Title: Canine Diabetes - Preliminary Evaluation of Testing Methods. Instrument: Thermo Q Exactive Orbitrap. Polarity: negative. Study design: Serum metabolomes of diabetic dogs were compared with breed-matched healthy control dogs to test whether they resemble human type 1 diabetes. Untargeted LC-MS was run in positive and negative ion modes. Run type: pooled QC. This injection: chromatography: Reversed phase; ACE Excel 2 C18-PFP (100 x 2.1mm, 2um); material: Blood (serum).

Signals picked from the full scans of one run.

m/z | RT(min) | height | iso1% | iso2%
354.9932 | 0.91 | 1.3e6 | 26 | 68
182.0459 | 0.93 | 8.6e5 | - | -
177.0404 | 0.94 | 1.6e6 | - | -
146.0822 | 0.94 | 1.3e6 | 6 | -
340.0881 | 0.94 | 1.3e6 | 14 | -
163.0248 | 0.94 | 1.3e6 | - | -
247.0936 | 0.94 | 8.9e5 | 9 | -
206.1033 | 0.95 | 4.3e6 | 9 | 1
452.1886 | 0.95 | 4.6e6 | 20 | 4
250.0930 | 0.95 | 1.9e6 | - | -
744.2791 | 0.95 | 2.0e6 | 32 | 8
166.0178 | 0.96 | 3.6e6 | 4 | 5
458.1085 | 0.96 | 1.1e6 | 20 | -
119.0350 | 0.96 | 3.9e6 | 6 | -
254.9815 | 0.98 | 8.7e5 | 10 | 4
178.8803 | 1.01 | 1.9e6 | 2 | 47
351.9970 | 1.01 | 8.6e5 | - | -
133.0142 | 1.06 | 1.1e7 | 5 | 1
146.0458 | 1.07 | 1.4e6 | 6 | -
220.9394 | 1.10 | 4.9e6 | - | -
191.0197 | 1.10 | 4.6e6 | 7 | 2
174.9560 | 1.11 | 8.8e5 | - | -
116.0717 | 1.12 | 1.3e6 | 6 | -
119.0350 | 1.13 | 4.4e6 | 5 | -
112.9855 | 1.13 | 1.2e7 | 2 | 1
91.0032 | 1.15 | 6.3e6 | - | -
403.0602 | 1.16 | 1.2e6 | 16 | -
88.9877 | 1.18 | 7.0e7 | - | -
116.0352 | 1.18 | 4.1e6 | 6 | -
313.0652 | 1.18 | 3.2e6 | 13 | -
329.0293 | 1.18 | 1.0e6 | - | -
89.9909 | 1.20 | 1.4e6 | - | -
187.0417 | 1.21 | 1.5e7 | - | -
179.0560 | 1.21 | 2.5e6 | 4 | -
135.0298 | 1.21 | 1.0e6 | - | -
71.0131 | 1.21 | 9.7e5 | - | -
186.0454 | 1.22 | 3.5e6 | - | -
193.0350 | 1.22 | 1.1e6 | - | -
89.0239 | 1.22 | 9.7e8 | 3 | 1
133.0142 | 1.22 | 4.9e7 | 4 | 1
